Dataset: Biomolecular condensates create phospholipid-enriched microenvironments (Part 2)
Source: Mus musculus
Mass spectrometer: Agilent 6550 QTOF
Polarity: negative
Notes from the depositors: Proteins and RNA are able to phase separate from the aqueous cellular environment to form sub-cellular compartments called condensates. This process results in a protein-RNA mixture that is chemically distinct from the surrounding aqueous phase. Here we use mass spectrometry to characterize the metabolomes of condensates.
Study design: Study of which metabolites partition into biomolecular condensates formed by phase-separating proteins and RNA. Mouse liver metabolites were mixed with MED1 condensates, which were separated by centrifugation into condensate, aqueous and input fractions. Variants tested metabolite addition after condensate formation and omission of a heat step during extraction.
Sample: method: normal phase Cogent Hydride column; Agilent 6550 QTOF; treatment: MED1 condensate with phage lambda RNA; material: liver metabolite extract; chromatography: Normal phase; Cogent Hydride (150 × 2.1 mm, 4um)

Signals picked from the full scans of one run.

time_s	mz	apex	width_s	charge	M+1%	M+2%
154	336.899	5.2e4	42	-	-	-
158	154.965	8.5e4	19	-	-	-
159	310.903	4.3e5	21	-	-	-
159	294.890	1.2e5	18	-	-	-
159	312.901	7.5e4	21	-	-	-
159	370.869	5.5e4	16	-	-	-
160	292.892	7.9e5	18	-	-	-
160	293.892	1.5e5	19	-	-	-
160	154.948	7.1e4	20	-	-	-
161	232.926	2.4e6	19	-	-	-
161	292.946	3.6e5	20	1	18	13
161	233.925	3.6e5	20	-	-	-
161	172.958	3.3e5	22	-	-	-
161	234.923	2.7e5	20	-	-	-
161	311.902	8.9e4	21	-	-	-
161	246.941	6.7e4	19	-	-	-
162	145.039	1.5e6	19	1	2	-
162	123.044	2.5e5	22	-	-	-
162	145.540	1.5e5	22	-	-	-
162	190.966	5.8e4	16	-	-	-
164	302.053	4.9e4	19	-	-	-
169	175.026	5.8e6	15	1	6	1
169	139.985	2.1e5	17	-	-	-
169	115.004	8.3e4	16	-	-	-
171	274.951	1.3e5	16	1	17	-
171	87.009	8.4e4	22	-	-	-
178	273.041	8.7e4	14	-	-	-
180	89.025	8.5e6	26	-	-	-
181	187.042	7.5e4	17	-	-	-
183	90.028	2.5e5	27	-	-	-
183	43.018	1.9e5	27	-	-	-
183	288.988	1.1e5	19	1	24	-
183	91.029	5.4e4	26	-	-	-
184	270.979	1.1e5	20	-	-	-
188	351.050	1.2e5	93	-	-	-
196	264.041	1.5e5	13	-	-	-
196	317.050	5.1e4	19	-	-	-
199	144.996	1.1e5	33	-	-	-
199	135.031	9.5e4	40	-	-	-
206	165.040	1.0e5	16	-	-	-
207	109.992	2.4e5	14	-	-	-
207	402.083	2.3e5	14	1	14	-
207	234.923	9.6e4	38	-	-	-
207	369.061	8.5e4	94	-	-	-
207	232.926	7.6e5	37	-	-	-
207	292.946	1.1e5	36	-	-	-
208	233.925	1.2e5	38	-	-	-
210	293.892	4.9e4	38	-	-	-
211	283.069	1.0e5	19	-	-	-
212	145.039	1.2e6	39	-	-	-
217	459.112	9.9e4	27	-	-	-
219	167.021	3.9e5	32	1	7	-
221	619.289	3.0e5	20	1	30	11
223	535.154	6.6e4	17	-	-	-
225	599.320	8.6e4	22	1	30	-
229	241.012	6.3e4	21	-	-	-
230	267.074	6.5e5	28	1	14	-
233	144.067	6.3e4	20	-	-	-
238	103.040	7.0e4	23	-	-	-
240	269.088	7.4e4	24	-	-	-
241	217.031	3.8e5	31	-	-	-
241	280.981	1.2e5	51	-	-	-
241	313.065	9.4e4	66	-	-	-
241	242.052	5.8e4	28	-	-	-
242	215.034	1.2e6	29	-	-	-
242	179.057	5.7e5	40	1	8	-
242	61.988	1.5e5	37	-	-	-
242	279.984	6.0e4	33	-	-	-
243	329.040	2.5e5	64	-	-	-
243	298.991	1.6e5	53	-	-	-
243	367.106	5.0e4	28	-	-	-
244	113.025	1.5e5	39	-	-	-
244	359.120	1.3e5	39	-	-	-
244	119.035	8.2e4	48	-	-	-
244	101.024	5.1e4	40	-	-	-
245	278.982	3.3e5	33	-	-	-
245	216.037	8.9e4	30	-	-	-
246	143.035	5.5e4	47	-	-	-
247	235.070	1.5e5	44	2	22	-
248	161.046	8.7e4	42	-	-	-
266	195.052	1.1e6	28	1	7	-
271	389.014	4.8e4	252	-	-	-
279	391.009	8.4e5	184	1	23	-
282	158.940	6.9e4	229	-	-	-
283	135.030	9.3e4	29	-	-	-
289	194.906	1.8e5	66	-	-	-
289	310.902	7.4e4	45	-	-	-
290	292.892	1.5e5	40	-	-	-
291	393.011	6.0e4	252	-	-	-
292	94.994	9.8e4	234	-	-	-
292	233.925	9.4e4	56	-	-	-
292	292.946	8.7e4	55	-	-	-
293	234.923	6.9e4	56	-	-	-
294	232.925	5.1e5	56	-	-	-
298	309.040	9.8e4	29	-	-	-
311	125.001	1.7e5	18	-	-	-
314	286.061	5.2e6	14	1	8	5
314	578.152	9.0e5	15	1	20	8
314	166.019	5.6e5	16	1	7	6
314	573.128	1.2e5	13	-	-	-
321	145.039	1.8e6	70	1	2	-
321	124.008	7.5e4	54	-	-	-
321	158.106	5.2e4	67	-	-	-
321	187.073	4.9e4	161	-	-	-
322	123.044	2.9e5	74	-	-	-
323	130.945	1.1e5	142	-	-	-
325	145.540	1.9e5	73	-	-	-
329	115.921	1.7e5	148	-	-	-
330	100.934	7.1e4	143	-	-	-
365	170.991	5.7e4	72	-	-	-
392	152.987	1.7e5	9	-	-	-
393	138.985	9.6e4	37	-	-	-
399	124.008	8.9e5	10	1	3	4
399	416.099	5.8e5	17	1	17	7
399	791.142	8.8e4	13	-	-	-
399	249.022	6.7e4	5	-	-	-
399	666.127	4.9e4	12	-	-	-
400	916.156	6.8e4	11	-	-	-
412	152.987	8.0e4	18	-	-	-
425	537.134	2.3e5	10	1	19	-
425	245.044	1.2e5	9	-	-	-
426	135.030	1.3e5	19	-	-	-
426	305.045	7.4e4	34	-	-	-
430	289.287	6.8e4	9	-	-	-
434	112.938	1.0e5	54	-	-	-
436	405.028	5.8e4	54	-	-	-
447	286.061	6.3e4	25	-	-	-
447	578.151	5.2e4	25	-	-	-
453	335.049	8.7e5	9	1	11	-
453	315.042	3.2e5	12	1	11	-
454	161.021	5.7e5	10	1	6	-
454	117.031	8.1e4	10	-	-	-
454	73.041	5.9e4	9	-	-	-
468	247.094	1.5e5	317	-	-	-
470	291.086	2.4e7	411	1	20	3
470	273.073	1.2e5	334	-	-	-
471	289.289	7.3e4	10	-	-	-
485	606.075	3.1e5	22	1	20	-
493	565.048	2.5e5	27	-	-	-
493	164.072	9.7e4	7	-	-	-
494	302.534	4.8e4	19	-	-	-
496	333.055	1.3e5	7	-	-	-
498	605.156	6.8e4	110	-	-	-
499	621.130	1.5e5	112	-	-	-
499	180.067	9.1e4	8	-	-	-
501	351.051	2.3e5	66	1	19	-
504	369.061	1.7e5	63	-	-	-
505	572.080	2.7e5	16	1	19	-
505	123.044	5.0e4	51	-	-	-
506	145.039	2.5e5	50	-	-	-
508	160.026	1.3e6	7	1	7	-
508	116.036	7.8e4	8	-	-	-
510	174.041	4.1e5	11	1	7	-
511	333.041	7.3e4	16	-	-	-
512	348.088	3.5e5	7	1	16	-
513	190.036	5.0e4	6	-	-	-
514	171.067	1.9e5	11	-	-	-
514	664.117	8.9e4	17	1	29	-
517	133.015	3.2e6	7	1	5	1
517	130.088	2.7e5	7	-	-	-
517	115.004	1.5e5	7	-	-	-
518	236.989	1.0e5	8	-	-	-
522	147.030	4.7e5	6	1	7	-
522	88.988	1.8e5	18	-	-	-
522	329.039	1.0e5	52	-	-	-
522	129.019	5.5e4	6	-	-	-
523	288.951	5.2e4	13	-	-	-
528	117.020	1.2e6	10	1	5	-
528	272.089	5.0e5	11	-	-	-
528	273.085	8.0e4	7	-	-	-
528	73.029	7.4e4	10	-	-	-
531	190.037	1.4e6	11	1	7	-
531	172.025	6.0e4	11	-	-	-
532	176.057	3.1e5	10	-	-	-
533	549.834	5.5e4	11	2	64	-
533	868.606	5.3e4	10	1	47	-
534	864.576	1.9e5	9	1	54	-
534	547.820	1.8e5	10	2	65	-
535	231.063	1.0e5	7	-	-	-
537	840.576	1.9e5	9	1	51	-
537	130.945	1.1e5	132	-	-	-
537	273.075	6.1e4	11	-	-	-
537	132.924	5.5e4	130	-	-	-
538	535.820	1.6e5	10	2	56	-
538	100.934	7.4e4	132	-	-	-
538	354.045	6.3e4	5	-	-	-
538	468.129	5.8e4	6	-	-	-
538	838.560	5.1e4	8	1	50	-
540	307.115	7.1e4	6	-	-	-
541	536.826	8.0e4	11	2	53	-
542	537.834	6.1e4	8	2	58	-
543	842.590	8.2e4	11	1	47	-
543	844.606	7.4e4	9	1	45	-
546	262.070	1.3e7	13	1	9	2
546	322.035	1.5e5	15	-	-	-
546	340.046	1.5e5	15	1	16	-
546	174.089	5.1e4	15	-	-	-
547	218.079	6.1e5	13	1	8	-
547	816.576	2.9e5	9	1	47	-
547	361.994	2.3e5	12	1	22	8
547	523.820	1.4e5	11	2	61	-
547	187.073	1.1e5	15	-	-	-
547	525.143	6.0e4	9	-	-	-
548	509.312	7.7e4	7	2	58	-
548	354.045	6.0e4	13	-	-	-
549	188.057	1.3e6	7	1	7	-
550	360.036	1.8e6	14	1	11	7
552	629.135	5.7e4	15	1	29	-
552	438.013	5.4e4	17	-	-	-
553	558.064	1.4e5	30	1	20	-
556	132.031	4.2e5	11	1	6	-
556	330.076	7.6e4	7	1	18	-
557	203.068	5.4e4	10	-	-	-
558	116.072	2.0e5	8	1	7	-
559	389.052	1.2e6	25	1	12	7
559	376.103	8.7e4	6	1	15	-
559	131.035	5.0e4	7	-	-	-
560	115.921	1.8e5	134	-	-	-
560	270.926	5.6e4	30	-	-	-
563	96.960	2.5e6	35	-	-	-
563	352.997	3.7e5	10	1	14	58
563	356.994	1.5e5	10	1	16	12
563	98.957	1.0e5	35	-	-	-
565	468.130	2.1e5	11	1	20	7
568	174.938	2.2e6	29	-	-	-
568	252.915	2.4e5	30	-	-	-
568	176.935	1.7e5	31	-	-	-
568	352.062	5.0e4	7	-	-	-
569	347.004	1.6e6	16	1	15	38
569	194.906	1.7e5	89	-	-	-
569	639.094	1.3e5	12	1	26	44
569	175.938	1.2e5	31	-	-	-
569	695.014	8.2e4	10	1	37	88
570	172.999	2.4e5	16	2	14	-
570	350.999	1.0e5	16	-	-	-
571	173.997	1.1e5	16	2	16	-
572	384.960	7.2e4	18	1	16	52
575	172.959	2.4e5	54	1	13	-
575	558.925	8.3e4	13	1	23	50
576	155.002	2.4e5	136	-	-	-
577	315.042	8.4e5	26	1	11	2
577	292.892	4.0e5	17	-	-	-
577	343.996	2.4e5	24	1	18	-
577	234.923	1.1e5	54	-	-	-
577	293.892	8.4e4	16	-	-	-
577	294.890	6.6e4	16	-	-	-
578	232.925	7.9e5	37	-	-	-
578	335.048	5.6e5	27	1	12	3
578	340.001	3.2e5	21	1	24	11
578	310.903	2.8e5	15	-	-	-
578	246.941	1.6e5	39	-	-	-
578	292.946	1.6e5	36	1	16	14
578	116.928	1.5e5	78	-	-	-
578	351.050	1.0e5	32	-	-	-
578	370.869	8.8e4	11	1	28	24
578	369.061	7.5e4	31	1	22	-
578	336.899	7.3e4	11	1	23	18
578	311.902	5.9e4	15	-	-	-
578	312.900	5.1e4	16	-	-	-
579	59.014	1.9e6	151	-	-	-
579	118.051	1.6e5	6	-	-	-
579	233.925	1.2e5	54	-	-	-
579	175.025	8.2e4	4	-	-	-
582	351.999	6.8e4	19	-	-	-
583	403.067	4.5e5	6	1	15	-
584	405.025	2.4e5	13	-	-	-
585	305.101	1.8e7	13	-	-	-
585	289.116	2.3e5	11	1	14	-
585	273.074	2.2e5	16	1	12	-
585	383.077	1.7e5	13	1	19	-
585	611.205	7.8e4	8	-	-	-
585	654.087	6.6e4	16	1	31	47
588	307.102	5.1e5	13	-	-	-
589	306.079	6.8e6	8	1	12	4
589	613.161	1.1e5	7	1	26	-
589	320.108	8.6e4	10	-	-	-
589	404.045	8.2e4	11	-	-	-
589	272.089	7.8e4	10	-	-	-
589	406.011	6.8e4	4	-	-	-
592	261.074	2.0e6	12	-	-	-
593	191.021	1.8e6	7	1	7	2
593	111.009	8.5e4	8	-	-	-
595	203.068	5.5e4	10	-	-	-
597	146.046	8.4e5	6	1	6	-
598	389.052	3.4e5	8	-	-	-
598	329.039	5.6e4	9	-	-	-
599	351.051	2.2e5	10	1	19	-
599	391.010	2.0e5	8	1	24	-
599	145.039	1.6e5	9	-	-	-
599	369.061	1.5e5	10	1	18	-
599	333.040	7.0e4	10	-	-	-
599	289.068	4.9e4	6	-	-	-
603	388.067	2.9e5	13	-	-	-
604	390.026	3.1e5	10	-	-	-
604	368.077	1.3e5	12	-	-	-
604	619.162	6.2e4	8	-	-	-
605	290.102	2.1e7	11	-	-	-
605	581.206	3.2e5	8	1	25	-
605	246.110	1.2e5	10	-	-	-
606	350.066	6.2e4	12	-	-	-
608	338.066	7.0e4	9	-	-	-
609	215.068	5.0e5	7	1	9	-
609	88.040	3.3e5	8	-	-	-
611	343.021	1.3e5	7	-	-	-
611	635.112	1.1e5	8	-	-	-
612	344.006	4.4e5	7	1	12	-
613	307.079	2.6e5	6	-	-	-
613	333.040	8.4e4	13	-	-	-
613	176.942	4.9e4	5	-	-	-
614	351.050	2.3e5	12	1	16	-
614	369.061	1.7e5	12	1	18	-
615	391.010	3.2e5	10	1	23	9
615	389.051	2.9e5	10	-	-	-
615	636.098	1.5e5	7	1	25	-
615	391.053	8.9e4	6	-	-	-
615	433.012	5.1e4	5	-	-	-
616	621.130	5.9e4	9	-	-	-
616	123.044	5.0e4	37	-	-	-
624	605.145	5.9e5	6	1	36	22
624	313.054	3.9e5	5	1	24	-
624	289.282	1.0e5	10	-	-	-
627	145.061	6.4e4	9	-	-	-
633	954.192	1.5e5	8	1	37	-
634	615.119	1.7e5	10	1	22	-
634	323.029	8.5e4	11	-	-	-
634	662.102	7.4e4	9	-	-	-
634	540.053	5.2e4	7	-	-	-
637	391.009	2.7e5	14	1	22	-
637	305.100	2.0e5	14	1	14	-
637	369.061	1.3e5	14	-	-	-
637	115.921	8.5e4	13	-	-	-
637	315.043	7.3e4	14	-	-	-
637	130.945	4.8e4	10	-	-	-
638	416.705	7.8e4	8	2	44	-
638	602.346	7.0e4	6	-	-	-
638	262.069	5.8e4	12	-	-	-
638	172.958	5.6e4	12	-	-	-
639	406.721	1.5e5	8	2	41	-
639	582.378	1.3e5	8	1	32	-
639	112.986	8.9e4	15	-	-	-
640	814.447	5.7e4	7	-	-	-
641	405.713	5.0e4	7	-	-	-
648	554.347	5.1e4	7	-	-	-
649	786.416	6.9e4	8	-	-	-
650	1078.507	9.5e4	9	1	51	-
650	392.705	8.2e4	10	2	39	-
651	329.031	7.0e4	14	-	-	-
654	291.087	2.5e7	103	-	-	-
660	247.094	2.8e5	74	-	-	-
661	292.088	8.0e6	77	-	-	-
661	294.092	1.3e5	75	-	-	-
663	145.039	2.9e5	13	-	-	-
663	123.044	6.5e4	16	-	-	-
664	293.089	1.4e6	73	-	-	-
666	913.212	2.9e5	6	1	36	-
666	621.122	2.3e5	9	1	24	-
666	164.012	6.0e4	10	-	-	-
667	329.032	1.2e5	15	-	-	-
667	855.206	6.4e4	6	-	-	-
670	215.068	4.1e5	7	1	9	-
670	233.079	3.8e5	7	1	9	-
671	171.007	1.1e5	8	-	-	-
671	333.040	8.1e4	30	-	-	-
672	463.098	4.3e5	8	1	15	-
672	487.043	1.1e5	8	-	-	-
676	638.147	3.4e5	10	1	27	-
677	346.056	2.2e5	10	1	14	-
683	391.009	1.7e5	28	1	23	-
684	351.051	1.7e5	25	1	18	-
684	115.921	6.4e4	33	-	-	-
685	369.061	1.1e5	25	-	-	-
686	551.113	1.3e5	10	-	-	-
686	315.042	8.7e4	28	-	-	-
687	259.023	5.6e4	12	-	-	-
692	202.946	7.7e4	15	-	-	-
693	611.145	4.8e5	9	1	26	13
693	305.070	1.8e5	9	2	26	-
694	389.053	5.8e4	26	-	-	-
697	232.925	6.1e4	28	-	-	-
698	426.022	9.4e4	11	-	-	-
699	248.974	3.5e5	270	-	-	-
700	214.049	5.6e4	8	-	-	-
701	96.976	8.8e4	59	-	-	-
701	234.921	8.5e4	28	-	-	-
701	156.998	6.5e4	57	-	-	-
701	61.988	5.9e4	15	-	-	-
701	248.938	5.5e4	8	-	-	-
702	98.972	3.8e5	41	-	-	-
702	605.156	2.1e5	13	1	25	-
702	313.066	1.4e5	9	-	-	-
702	238.893	7.7e4	6	-	-	-
702	236.917	6.6e4	17	-	-	-
702	191.020	5.1e4	29	-	-	-
703	180.941	5.6e5	30	-	-	-
703	178.946	2.0e5	32	-	-	-
703	100.968	1.8e5	23	-	-	-
703	176.950	1.7e5	27	-	-	-
703	181.941	5.7e4	30	-	-	-
703	190.966	5.1e4	28	-	-	-
703	182.938	5.0e4	27	-	-	-
